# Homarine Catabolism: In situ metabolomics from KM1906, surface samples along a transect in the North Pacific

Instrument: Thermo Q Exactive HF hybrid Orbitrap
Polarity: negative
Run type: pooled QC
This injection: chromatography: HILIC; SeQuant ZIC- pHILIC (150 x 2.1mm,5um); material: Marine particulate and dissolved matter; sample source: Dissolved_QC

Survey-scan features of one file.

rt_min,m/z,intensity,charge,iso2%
2.72,187.098,4.0e4,-,-
2.74,95.024,1.5e5,-,-
2.74,148.051,9.2e4,-,-
2.74,99.019,8.3e4,-,-
2.74,138.066,6.8e4,-,-
2.74,96.056,6.1e4,-,-
2.74,145.040,3.9e4,-,-
2.74,292.192,3.6e4,-,-
2.76,132.056,3.2e5,-,-
2.76,130.040,1.2e5,-,-
2.76,107.043,8.9e4,-,-
2.76,185.082,7.2e4,-,-
2.76,115.003,5.6e4,-,-
2.79,136.040,3.4e4,-,-
2.80,227.202,6.2e4,-,-
2.80,113.023,4.2e4,-,-
2.80,298.914,4.2e4,-,-
2.80,128.034,3.3e4,-,-
2.82,249.971,6.1e4,-,-
2.82,208.934,5.5e4,-,-
2.82,169.123,3.8e4,-,-
2.83,118.040,1.2e5,-,-
2.83,133.051,1.1e5,-,-
2.83,159.067,9.0e4,-,-
2.83,186.078,8.3e4,-,-
2.83,157.051,8.1e4,-,-
2.85,227.129,4.8e4,-,-
2.88,122.032,1.1e5,-,-
2.90,61.036,7.4e4,-,-
2.91,473.283,1.2e5,-,-
2.91,114.935,1.1e5,-,-
2.91,166.014,5.4e4,-,-
2.93,227.313,7.9e4,-,-
2.94,276.932,3.7e4,-,-
2.96,215.082,5.0e4,-,-
2.96,146.024,4.7e4,-,-
2.97,212.131,1.3e5,-,-
2.97,128.054,8.6e4,-,-
2.97,191.035,5.8e4,-,-
2.97,87.008,5.5e4,-,-
2.97,63.961,5.0e4,-,-
2.97,308.902,4.5e4,-,-
2.99,238.128,6.8e4,-,-
2.99,169.053,6.6e4,-,-
3.00,114.935,1.1e5,-,-
3.00,227.318,8.4e4,-,-
3.00,201.023,7.1e4,-,-
3.04,130.063,2.8e5,-,-
3.04,358.881,6.5e4,-,-
3.05,113.024,5.1e4,-,-
3.08,91.029,2.5e5,-,-
3.08,145.051,2.1e5,-,-
3.08,120.056,2.0e5,-,-
3.08,133.051,1.7e5,-,-
3.08,121.051,1.6e5,-,-
3.08,163.062,1.4e5,-,-
3.08,159.066,1.4e5,-,-
3.08,171.067,1.1e5,-,-
3.08,136.051,1.1e5,-,-
3.08,111.055,1.0e5,-,-
3.08,157.051,9.7e4,-,-
3.08,114.935,8.6e4,-,-
3.08,162.067,5.3e4,-,-
3.08,96.056,4.5e4,-,-
3.10,65.997,1.2e5,-,-
3.10,227.129,7.1e4,-,-
3.10,332.884,5.5e4,-,-
3.12,234.922,5.0e4,-,-
3.12,96.008,4.6e4,-,-
3.13,199.007,4.6e4,-,-
3.15,119.975,1.2e5,-,-
3.15,123.901,4.7e4,-,-
3.16,212.235,2.0e5,-,-
3.16,156.943,5.6e4,-,-
3.16,227.202,5.6e4,-,-
3.16,94.931,5.5e4,-,-
3.16,116.079,4.3e4,-,-
3.16,292.192,3.9e4,-,-
3.18,212.018,1.1e5,-,-
3.18,298.914,6.0e4,-,-
3.18,146.097,5.9e4,-,-
3.19,82.040,2.3e5,-,-
3.19,65.013,2.0e5,-,-
3.19,105.045,1.9e5,-,-
3.19,92.024,1.9e5,-,-
3.19,82.029,1.8e5,-,-
3.19,110.035,1.3e5,-,-
3.19,81.045,1.2e5,-,-
3.19,138.067,1.0e5,-,-
3.19,107.024,9.6e4,-,-
3.19,93.017,5.8e4,-,-
3.19,137.035,5.5e4,-,-
3.19,62.970,4.1e4,-,-
3.21,114.935,8.8e4,-,-
3.21,238.128,6.5e4,-,-
3.21,215.083,4.6e4,-,-
3.21,332.885,4.5e4,-,-
3.22,119.975,1.8e5,-,-
3.22,129.055,1.6e5,-,-
3.22,212.240,1.4e5,-,-
3.22,219.175,4.5e4,-,-
3.22,123.513,3.6e4,-,-
3.24,88.039,1.2e5,-,-
3.24,188.035,1.1e5,-,-
3.24,205.018,6.3e4,-,-
3.26,122.024,8.2e4,-,-
3.26,87.019,4.9e4,-,-
3.26,195.906,4.7e4,-,-
3.27,195.939,5.6e4,-,-
3.29,107.035,3.2e5,-,-
3.29,157.051,5.8e4,-,-
3.29,186.078,5.8e4,-,-
3.29,208.934,4.9e4,-,-
3.31,166.050,4.6e4,-,-
3.31,126.952,4.6e4,-,-
3.31,113.060,3.7e4,-,-
3.31,172.007,3.7e4,-,-
3.32,118.040,1.1e5,-,-
3.32,292.192,5.6e4,-,-
3.32,123.559,4.4e4,-,-
3.34,346.775,1.4e5,-,-
3.34,117.055,9.4e4,-,-
3.34,114.935,8.2e4,-,-
3.34,213.023,5.8e4,-,-
3.34,164.986,4.9e4,-,-
3.35,229.018,1.2e5,-,-
3.35,63.961,6.3e4,-,-
3.37,145.040,1.3e5,-,-
3.37,169.999,4.3e4,-,-
3.37,116.934,3.2e4,-,-
3.38,135.044,3.8e4,-,-
3.40,199.007,5.6e4,-,-
3.40,156.954,4.5e4,-,-
3.41,133.991,8.4e4,-,-
3.41,61.036,7.0e4,-,-
3.41,61.037,5.2e4,-,-
3.43,100.039,6.8e4,-,-
3.43,113.023,5.0e4,-,-
3.45,258.922,1.0e5,-,-
3.45,99.019,6.1e4,-,-
3.45,93.017,5.2e4,-,-
3.46,212.132,1.1e5,-,-
3.46,169.087,4.8e4,-,-
3.46,298.914,4.6e4,-,-
3.48,61.970,8.7e4,-,-
3.48,94.931,6.0e4,-,-
3.48,358.882,4.9e4,-,-
3.49,211.913,3.0e5,-,-
3.49,145.051,2.2e5,-,-
3.51,145.086,3.9e4,-,-
3.52,139.022,4.9e4,-,-
3.54,150.988,1.1e5,-,-
3.57,94.029,2.5e5,-,-
3.57,212.016,1.3e5,-,-
3.59,210.060,2.9e5,-,-
3.59,228.034,2.3e5,-,-
3.59,200.002,1.0e5,-,-
3.59,227.311,9.6e4,-,-
3.59,292.192,6.5e4,-,-
3.59,332.885,5.9e4,-,-
3.59,188.093,4.6e4,-,-
3.60,114.019,1.5e5,-,-
3.60,212.134,1.2e5,-,-
3.60,170.996,8.5e4,-,-
3.60,211.067,5.8e4,-,-
3.62,134.035,1.5e5,-,-
3.62,160.991,1.3e5,-,-
3.62,150.067,1.0e5,-,-
3.62,155.071,6.1e4,-,-
3.62,96.056,5.9e4,-,-
3.63,112.998,8.5e4,-,-
3.63,68.024,6.4e4,-,-
3.63,88.003,6.0e4,-,-
3.65,93.020,7.8e4,-,-
3.65,206.047,6.8e4,-,-
3.65,156.943,6.7e4,-,-
3.66,146.024,6.5e4,-,-
3.66,123.559,4.7e4,-,-
3.68,146.965,7.4e4,-,-
3.68,61.036,5.7e4,-,-
3.70,212.132,1.3e5,-,-
3.70,87.008,6.8e4,-,-
3.70,113.060,5.8e4,-,-
3.70,173.045,4.7e4,-,-
3.71,136.991,3.1e5,-,-
3.71,173.986,1.1e5,-,-
3.71,117.018,6.2e4,-,-
3.73,85.028,2.0e5,-,-
3.73,125.035,7.7e4,-,-
3.73,146.097,7.2e4,-,-
3.74,61.018,2.7e5,-,-
3.74,225.982,1.5e5,-,-
3.74,212.241,1.0e5,-,-
3.74,227.129,5.9e4,-,-
3.76,212.017,1.3e5,-,-
3.76,111.019,9.2e4,-,-
3.76,152.116,8.7e4,-,-
3.77,82.040,2.9e5,-,-
3.77,92.024,2.7e5,-,-
3.77,120.056,2.3e5,-,-
